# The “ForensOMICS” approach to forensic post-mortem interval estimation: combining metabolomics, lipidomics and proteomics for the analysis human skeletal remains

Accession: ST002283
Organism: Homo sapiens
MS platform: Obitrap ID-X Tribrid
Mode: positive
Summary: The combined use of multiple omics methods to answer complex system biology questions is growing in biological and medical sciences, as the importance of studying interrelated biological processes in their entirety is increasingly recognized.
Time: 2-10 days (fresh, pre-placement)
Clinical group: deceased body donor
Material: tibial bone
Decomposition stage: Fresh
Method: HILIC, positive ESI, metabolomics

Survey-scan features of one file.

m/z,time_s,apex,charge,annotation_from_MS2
126.055,16,7.4e5,-,C6H8NO2+
126.055,29,7.1e5,-,C6H8NO2+
689.490,42,5.1e5,-,
494.811,53,3.8e5,-,
126.055,83,7.2e5,-,C6H8NO2+
680.478,97,2.5e7,1,
663.452,97,2.2e7,1,
721.505,97,1.6e7,1,
708.510,97,6.4e6,1,
610.182,97,1.4e6,1,
685.433,97,1.1e6,1,
647.457,97,1.1e6,1,
684.201,97,8.7e5,1,
750.405,97,8.3e5,1,
130.159,97,7.7e5,-,
586.437,97,4.8e5,-,
628.193,97,4.3e5,1,
758.220,97,4.0e5,1,
792.603,97,3.6e5,1,
536.164,98,9.0e5,1,
173.460,99,8.1e5,-,
126.055,100,7.0e5,-,C6H8NO2+
492.323,100,5.4e5,1,
674.461,101,7.2e5,1,
800.644,101,4.8e5,1,
712.592,101,4.8e5,1,
475.296,101,3.5e5,-,
582.493,102,2.1e6,1,
538.466,102,1.9e6,1,
626.519,102,1.8e6,1,
494.441,102,1.4e6,1,
654.550,102,1.0e6,1,
698.576,102,9.9e5,1,
610.524,102,9.5e5,1,
742.602,102,8.5e5,1,
455.370,102,7.1e5,-,
499.396,102,7.1e5,1,
450.415,102,6.7e5,1,
786.628,102,6.2e5,1,
566.498,102,6.1e5,1,
756.618,102,5.1e5,1,
543.422,102,5.0e5,1,
668.566,102,4.2e5,1,
433.388,102,4.2e5,-,
770.596,102,3.6e5,1,
267.171,104,2.3e6,1,
419.373,104,1.3e6,1,
375.347,104,1.3e6,1,
714.571,104,1.1e6,1,
361.331,104,8.2e5,-,
347.315,104,7.3e5,-,
405.357,104,6.5e5,-,
675.675,104,5.8e5,-,
447.404,104,5.7e5,1,
211.109,104,4.9e5,-,
814.623,104,4.3e5,-,
830.617,104,4.1e5,1,
786.591,104,4.0e5,-,
403.378,104,3.9e5,1,
990.727,104,3.9e5,1,
338.341,105,5.5e6,1,
480.425,105,4.8e6,1,
508.456,105,4.5e6,1,
507.270,105,3.6e6,1,
436.399,105,2.8e6,1,
464.430,105,2.3e6,1,
510.435,105,1.7e6,1,
670.545,105,1.4e6,1,
554.461,105,1.2e6,1,
392.373,105,9.9e5,1,
420.404,105,9.7e5,1,
228.195,105,8.6e5,-,
391.342,105,7.7e5,-,
598.487,105,7.0e5,1,
471.365,105,6.9e5,-,
226.180,105,6.5e5,-,C13H24NO2+
691.464,105,6.0e5,1,
397.329,105,5.7e5,-,
727.535,105,5.4e5,-,
378.358,105,5.2e5,-,
758.597,105,4.9e5,1,
364.342,105,4.7e5,-,
946.701,105,4.4e5,1,
623.952,105,4.4e5,2,
874.643,105,4.4e5,-,
703.000,105,4.3e5,-,
802.623,105,4.0e5,1,
918.669,105,3.6e5,1,
543.341,105,3.3e7,1,
485.289,105,2.2e7,1,C29H41O6+
502.315,105,1.9e7,1,C29H44NO6+
684.560,105,1.3e7,1,
640.534,105,1.2e7,1,
596.508,105,1.1e7,1,
568.477,105,8.5e6,1,
612.503,105,7.8e6,1,
524.451,105,7.3e6,1,
552.482,105,7.3e6,1,
438.378,105,6.2e6,1,
295.226,105,5.4e6,1,C18H31O3+
